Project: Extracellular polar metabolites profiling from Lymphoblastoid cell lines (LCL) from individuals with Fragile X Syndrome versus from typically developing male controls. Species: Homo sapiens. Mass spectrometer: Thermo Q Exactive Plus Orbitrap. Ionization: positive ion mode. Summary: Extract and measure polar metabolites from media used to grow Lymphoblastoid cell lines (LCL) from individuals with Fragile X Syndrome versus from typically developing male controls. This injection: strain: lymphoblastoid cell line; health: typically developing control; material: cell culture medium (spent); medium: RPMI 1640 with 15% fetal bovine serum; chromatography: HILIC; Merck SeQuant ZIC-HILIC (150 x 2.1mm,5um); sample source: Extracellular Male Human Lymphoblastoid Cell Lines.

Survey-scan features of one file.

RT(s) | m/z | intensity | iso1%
532 | 74.097 | 1.3e7 | -
532 | 162.076 | 6.8e5 | -
534 | 98.097 | 6.1e5 | -
535 | 134.045 | 1.9e6 | 4
537 | 74.097 | 1.1e7 | -
537 | 178.009 | 8.1e5 | -
537 | 164.074 | 7.8e5 | 10
548 | 276.119 | 6.9e5 | 10
559 | 74.097 | 1.3e7 | -
559 | 111.092 | 2.2e6 | -
559 | 104.107 | 1.9e6 | -
561 | 284.995 | 8.4e5 | 6
564 | 241.031 | 2.0e7 | 6
564 | 156.077 | 1.4e7 | 7
564 | 263.013 | 6.4e6 | 6
564 | 278.987 | 6.9e5 | -
564 | 285.021 | 6.7e5 | 8
567 | 104.107 | 1.2e7 | -
567 | 115.123 | 2.7e6 | -
572 | 130.050 | 1.9e6 | -
573 | 88.076 | 6.5e6 | -
577 | 144.982 | 6.3e5 | -
577 | 438.842 | 5.2e5 | -
580 | 104.107 | 7.4e7 | -
582 | 148.060 | 6.3e5 | -
586 | 218.124 | 7.9e5 | 10
589 | 130.050 | 1.6e6 | -
589 | 104.103 | 1.5e6 | -
589 | 104.102 | 5.2e5 | -
590 | 310.113 | 9.3e5 | 13
593 | 72.081 | 2.2e6 | -
593 | 105.104 | 1.1e6 | 6
593 | 86.097 | 6.8e5 | -
593 | 90.092 | 6.6e5 | -
595 | 104.107 | 3.0e8 | 6
595 | 74.097 | 1.5e7 | -
597 | 105.104 | 1.1e6 | 6
597 | 104.112 | 7.0e5 | -
599 | 105.113 | 8.0e5 | -
602 | 104.113 | 5.1e5 | -
603 | 74.097 | 1.4e7 | 5
603 | 171.149 | 2.6e6 | -
603 | 114.091 | 9.3e5 | -
603 | 142.948 | 6.1e5 | -
606 | 88.076 | 7.3e6 | -
608 | 74.097 | 1.3e7 | 6
608 | 72.081 | 2.0e6 | -
609 | 337.171 | 4.6e6 | 12
609 | 295.150 | 2.6e6 | 12
609 | 291.166 | 5.3e5 | 12
612 | 88.076 | 6.9e6 | -
613 | 265.111 | 5.5e6 | 12
613 | 122.071 | 2.8e6 | 6
613 | 156.077 | 2.0e6 | -
613 | 144.048 | 1.2e6 | 7
616 | 111.092 | 1.8e6 | -
618 | 130.050 | 7.7e5 | -
619 | 74.097 | 1.4e7 | -
619 | 115.123 | 2.6e6 | -
619 | 171.149 | 2.4e6 | -
619 | 156.077 | 2.0e6 | -
619 | 96.081 | 1.4e6 | -
619 | 112.087 | 7.6e5 | 7
626 | 104.107 | 1.4e7 | -
626 | 175.144 | 2.6e6 | 9
632 | 115.123 | 2.4e6 | -
634 | 74.097 | 1.4e7 | -
635 | 123.040 | 8.4e5 | -
635 | 87.092 | 7.1e5 | -
637 | 203.150 | 9.4e6 | 9
644 | 118.086 | 5.3e5 | -
647 | 222.116 | 1.4e6 | -
648 | 111.092 | 1.3e6 | -
654 | 189.090 | 7.4e5 | 5
656 | 111.092 | 1.2e6 | -
658 | 87.092 | 5.2e5 | -
660 | 74.097 | 1.1e7 | -
663 | 74.097 | 1.1e7 | -
667 | 86.097 | 5.4e5 | -
669 | 74.097 | 1.1e7 | -
669 | 88.076 | 5.2e6 | -
670 | 111.092 | 9.8e5 | -
673 | 116.071 | 1.0e6 | -
682 | 189.160 | 4.8e6 | 10
685 | 116.071 | 2.8e7 | 5
685 | 177.087 | 2.0e6 | 9
686 | 70.066 | 2.8e6 | -
688 | 177.061 | 9.4e5 | -
689 | 104.107 | 2.7e6 | -
691 | 116.071 | 3.6e7 | 0
691 | 133.097 | 3.2e7 | 0
691 | 177.087 | 2.5e6 | 7
691 | 117.074 | 2.0e6 | 3
691 | 134.100 | 1.9e6 | 2
692 | 97.076 | 7.3e5 | 6
693 | 115.087 | 1.3e7 | 5
693 | 155.079 | 8.0e5 | -
696 | 274.092 | 8.1e5 | -
708 | 123.040 | 9.9e5 | 14
717 | 74.097 | 1.1e7 | -
